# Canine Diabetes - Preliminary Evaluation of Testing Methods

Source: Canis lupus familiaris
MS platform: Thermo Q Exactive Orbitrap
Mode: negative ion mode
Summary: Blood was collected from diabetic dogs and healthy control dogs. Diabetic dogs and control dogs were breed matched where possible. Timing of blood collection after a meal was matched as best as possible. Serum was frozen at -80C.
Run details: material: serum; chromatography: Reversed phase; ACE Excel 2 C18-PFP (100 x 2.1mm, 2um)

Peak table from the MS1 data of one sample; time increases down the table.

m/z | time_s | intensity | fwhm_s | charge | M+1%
172.8301 | 496 | 1.2e5 | 4 | - | -
331.9311 | 496 | 7.7e4 | 5 | - | -
158.0822 | 496 | 4.8e5 | 2 | 1 | 8
210.9943 | 496 | 2.0e5 | 4 | - | -
427.0580 | 496 | 2.2e5 | 2 | 1 | 25
301.0388 | 496 | 1.8e5 | 2 | 1 | 16
172.8677 | 496 | 1.2e5 | 6 | - | -
74.0239 | 496 | 2.2e5 | 1 | - | -
328.0408 | 496 | 1.2e5 | 2 | 1 | 16
385.1398 | 496 | 1.1e5 | 2 | 1 | 26
322.0242 | 496 | 2.9e5 | 2 | 1 | 12
228.0431 | 496 | 2.0e5 | 2 | 1 | 13
170.8711 | 496 | 1.8e5 | 6 | - | -
250.0252 | 496 | 1.7e5 | 2 | 1 | 15
126.8810 | 497 | 1.1e5 | 5 | - | -
292.1223 | 497 | 2.8e5 | 2 | 1 | 15
250.0720 | 498 | 5.3e5 | 2 | 1 | 14
230.1030 | 498 | 1.2e5 | 2 | - | -
371.1345 | 498 | 1.2e5 | 3 | 1 | 20
332.1250 | 499 | 7.5e4 | 2 | - | -
171.0664 | 499 | 9.1e4 | 2 | - | -
263.0230 | 499 | 9.0e4 | 3 | 1 | 14
166.9243 | 499 | 2.0e5 | 104 | - | -
185.0279 | 499 | 8.3e4 | 4 | 1 | 11
288.0989 | 500 | 2.8e5 | 2 | 1 | 15
247.1186 | 500 | 2.1e5 | 2 | 1 | 11
327.0656 | 500 | 2.5e5 | 2 | 1 | 16
202.1085 | 500 | 1.4e5 | 2 | 1 | 9
325.0897 | 500 | 8.8e4 | 2 | 1 | 12
242.0129 | 501 | 1.2e5 | 4 | 1 | 11
213.9638 | 501 | 1.7e5 | 4 | 1 | 7
92.0250 | 502 | 1.3e5 | 9 | 1 | 5
225.1132 | 502 | 1.6e5 | 2 | 1 | 14
308.1172 | 502 | 1.2e5 | 2 | 1 | 15
543.2810 | 503 | 9.1e4 | 2 | 1 | 28
137.0244 | 503 | 7.6e4 | 3 | - | -
129.9758 | 504 | 9.8e4 | 12 | - | -
221.0456 | 505 | 1.1e5 | 2 | 1 | 12
236.0928 | 505 | 1.0e5 | 2 | 1 | 14
203.0827 | 505 | 1.9e5 | 3 | 1 | 12
176.0717 | 505 | 9.9e4 | 3 | 1 | 13
202.1086 | 505 | 2.7e5 | 2 | 1 | 8
217.1080 | 505 | 1.1e5 | 2 | 1 | 10
207.0774 | 506 | 1.5e5 | 2 | 1 | 12
164.0718 | 506 | 9.3e4 | 2 | - | -
302.1147 | 506 | 2.1e5 | 2 | 1 | 19
231.0076 | 506 | 2.3e5 | 3 | - | -
258.0382 | 506 | 1.2e5 | 2 | 1 | 12
75.0267 | 507 | 4.5e5 | 2 | 1 | 4
334.0278 | 507 | 3.8e5 | 2 | 1 | 12
262.0284 | 507 | 3.0e5 | 2 | 1 | 9
84.0449 | 507 | 2.4e5 | 2 | - | -
340.0446 | 507 | 2.2e5 | 2 | 1 | 11
409.1470 | 507 | 1.3e5 | 2 | 1 | 27
220.0648 | 507 | 1.3e5 | 3 | 1 | 16
431.1290 | 507 | 1.2e5 | 1 | 1 | 19
240.0468 | 507 | 1.1e5 | 2 | - | -
402.0152 | 507 | 8.6e4 | 2 | 1 | 17
353.0600 | 507 | 5.5e5 | 2 | 1 | 23
279.0178 | 507 | 1.3e5 | 3 | - | -
92.0250 | 509 | 1.3e5 | 6 | - | -
268.0648 | 509 | 4.9e5 | 3 | 1 | 12
295.0133 | 509 | 1.4e5 | 2 | - | -
186.1135 | 509 | 1.4e5 | 2 | 1 | 13
233.0431 | 510 | 6.4e5 | 2 | 1 | 11
223.0143 | 510 | 1.3e5 | 2 | 1 | 11
203.0829 | 510 | 9.2e4 | 2 | - | -
172.0980 | 510 | 1.8e5 | 2 | 1 | 9
429.0827 | 510 | 8.7e4 | 2 | 1 | 18
158.8468 | 510 | 1.1e5 | 2 | - | -
312.0235 | 510 | 7.6e4 | 3 | - | -
316.0348 | 510 | 5.7e5 | 2 | 1 | 11
164.8361 | 510 | 4.8e5 | 3 | - | -
487.1547 | 511 | 5.1e5 | 1 | 1 | 22
114.0195 | 511 | 4.8e5 | 2 | 1 | 6
322.0518 | 511 | 4.3e5 | 2 | 1 | 10
290.0411 | 511 | 3.9e5 | 2 | 1 | 12
384.0226 | 511 | 2.0e5 | 2 | 1 | 12
257.9341 | 511 | 1.5e5 | 2 | - | -
362.0406 | 511 | 1.3e5 | 2 | 1 | 8
71.0131 | 511 | 1.2e5 | 1 | - | -
509.1359 | 511 | 8.4e4 | 2 | 1 | 24
241.9616 | 511 | 7.6e4 | 2 | - | -
344.0593 | 511 | 7.8e4 | 2 | - | -
157.0870 | 511 | 1.1e5 | 2 | - | -
184.0980 | 511 | 8.0e4 | 2 | - | -
309.1012 | 511 | 5.0e5 | 3 | 1 | 14
203.0020 | 511 | 2.8e5 | 4 | - | -
170.8709 | 511 | 2.1e5 | 3 | - | -
172.8679 | 511 | 1.2e5 | 3 | - | -
126.8811 | 511 | 1.1e5 | 3 | - | -
170.8334 | 511 | 9.9e4 | 3 | - | -
128.8782 | 511 | 7.6e4 | 3 | - | -
361.2232 | 512 | 1.4e5 | 2 | 1 | 19
119.9470 | 512 | 1.0e5 | 6 | - | -
145.0871 | 512 | 8.9e4 | 4 | - | -
530.2791 | 512 | 8.4e4 | 3 | 1 | 40
197.9632 | 513 | 8.3e4 | 7 | - | -
252.0293 | 513 | 5.2e5 | 2 | 1 | 10
107.0501 | 513 | 3.6e5 | 2 | 1 | 8
219.0274 | 513 | 1.3e5 | 2 | 1 | 12
279.9896 | 513 | 8.0e4 | 4 | - | -
195.0638 | 513 | 5.5e5 | 2 | 1 | 8
351.0655 | 514 | 1.9e5 | 3 | 1 | 18
257.0343 | 514 | 1.5e5 | 2 | 1 | 13
263.0512 | 514 | 8.3e4 | 2 | - | -
175.0974 | 514 | 1.5e5 | 8 | 1 | 9
193.0352 | 515 | 1.4e5 | 2 | - | -
129.9758 | 515 | 9.9e4 | 6 | - | -
344.8933 | 515 | 9.0e4 | 4 | - | -
164.9272 | 516 | 6.0e5 | 104 | - | -
232.0284 | 516 | 3.7e5 | 3 | 1 | 10
190.0509 | 516 | 2.1e5 | 2 | 1 | 12
317.0753 | 516 | 2.0e5 | 2 | 1 | 14
92.0250 | 516 | 1.5e5 | 15 | - | -
186.1135 | 516 | 1.3e5 | 2 | 1 | 11
181.0142 | 516 | 1.3e5 | 2 | 1 | 9
166.0511 | 516 | 8.6e4 | 2 | - | -
336.0725 | 516 | 9.3e4 | 2 | 1 | 15
375.1115 | 517 | 1.9e5 | 3 | 1 | 21
337.0388 | 517 | 1.7e5 | 3 | 1 | 19
79.9564 | 517 | 8.1e4 | 1 | - | -
309.1014 | 517 | 3.0e5 | 3 | 1 | 14
277.0328 | 518 | 8.8e4 | 2 | - | -
361.2231 | 518 | 2.4e5 | 2 | 1 | 23
276.0988 | 518 | 8.6e4 | 2 | - | -
427.2337 | 518 | 8.1e4 | 2 | 1 | 26
187.2752 | 519 | 8.3e4 | 2 | - | -
332.9371 | 519 | 9.3e4 | 3 | - | -
206.0825 | 519 | 7.4e4 | 2 | - | -
244.9656 | 519 | 4.0e5 | 4 | - | -
322.9817 | 519 | 3.9e5 | 4 | 1 | 11
79.9565 | 519 | 3.0e5 | 4 | - | -
271.9846 | 519 | 1.8e5 | 5 | - | -
375.0209 | 519 | 7.6e4 | 3 | - | -
316.9646 | 520 | 5.4e5 | 4 | 1 | 11
384.9527 | 520 | 1.4e5 | 4 | - | -
260.0538 | 520 | 1.0e5 | 2 | - | -
246.9625 | 520 | 1.3e5 | 4 | - | -
158.9786 | 521 | 2.0e5 | 140 | - | -
178.9489 | 521 | 1.2e5 | 104 | - | -
357.0913 | 521 | 1.1e5 | 2 | 1 | 29
346.0963 | 522 | 7.7e4 | 2 | 1 | 8
175.9594 | 522 | 1.8e5 | 105 | - | -
226.0178 | 522 | 1.6e5 | 4 | 1 | 11
361.2231 | 522 | 6.1e5 | 3 | 1 | 19
193.0351 | 522 | 2.2e5 | 2 | 1 | 8
431.0970 | 522 | 8.0e4 | 2 | - | -
185.0819 | 523 | 8.8e4 | 2 | - | -
190.0511 | 523 | 1.4e5 | 2 | 1 | 16
530.2793 | 523 | 9.2e4 | 2 | 1 | 29
172.0405 | 523 | 8.0e4 | 2 | - | -
450.0738 | 523 | 1.2e5 | 2 | 1 | 23
233.0429 | 524 | 5.2e5 | 2 | 1 | 10
217.1080 | 524 | 2.1e5 | 2 | 1 | 13
295.0135 | 524 | 1.4e5 | 2 | 1 | 13
223.0139 | 524 | 1.0e5 | 2 | - | -
261.1336 | 524 | 7.9e4 | 2 | - | -
147.0452 | 524 | 1.6e5 | 2 | - | -
157.0871 | 524 | 1.2e5 | 3 | - | -
389.0672 | 524 | 1.3e5 | 2 | 1 | 20
172.0692 | 524 | 1.0e5 | 4 | - | -
331.9836 | 525 | 1.0e5 | 4 | - | -
387.2022 | 525 | 7.7e4 | 3 | 1 | 16
336.9974 | 525 | 4.2e5 | 4 | - | -
204.0214 | 525 | 3.5e5 | 3 | 1 | 13
346.9526 | 525 | 1.8e5 | 3 | 1 | 8
487.0053 | 525 | 1.2e5 | 3 | 1 | 14
95.9515 | 525 | 9.5e4 | 3 | - | -
79.9565 | 525 | 6.1e5 | 3 | - | -
164.8362 | 525 | 5.6e5 | 3 | - | -
258.9811 | 525 | 5.4e5 | 4 | 1 | 10
186.1134 | 525 | 1.2e5 | 2 | - | -
170.8333 | 525 | 9.7e4 | 4 | - | -
127.0764 | 525 | 7.8e4 | 3 | - | -
403.0524 | 525 | 6.0e5 | 3 | 1 | 21
182.9885 | 525 | 3.1e5 | 22 | - | -
201.3207 | 525 | 2.2e5 | 1 | - | -
200.7210 | 525 | 1.4e5 | 2 | - | -
320.9516 | 525 | 1.0e5 | 4 | - | -
126.8810 | 525 | 9.6e4 | 5 | - | -
286.0004 | 526 | 1.9e5 | 5 | - | -
158.8466 | 526 | 1.2e5 | 2 | - | -
172.8676 | 526 | 1.1e5 | 5 | - | -
493.0214 | 526 | 7.8e4 | 2 | - | -
260.9782 | 526 | 2.1e5 | 4 | - | -
398.9676 | 526 | 1.8e5 | 4 | 1 | 16
228.9935 | 526 | 9.3e4 | 20 | - | -
274.0695 | 526 | 2.2e5 | 2 | 1 | 12
530.2790 | 527 | 3.6e5 | 2 | 1 | 33
185.0721 | 527 | 1.0e5 | 3 | - | -
279.0445 | 527 | 2.5e5 | 3 | 1 | 19
159.1026 | 528 | 1.0e5 | 2 | - | -
317.1135 | 528 | 8.4e4 | 2 | 1 | 19
246.0076 | 529 | 6.3e5 | 4 | 1 | 9
180.9732 | 531 | 4.7e5 | 140 | - | -
200.1292 | 531 | 1.6e5 | 2 | 1 | 12
207.0120 | 532 | 5.0e5 | 4 | 1 | 10
197.9632 | 532 | 8.7e4 | 32 | - | -
299.0648 | 532 | 4.4e5 | 2 | 1 | 15
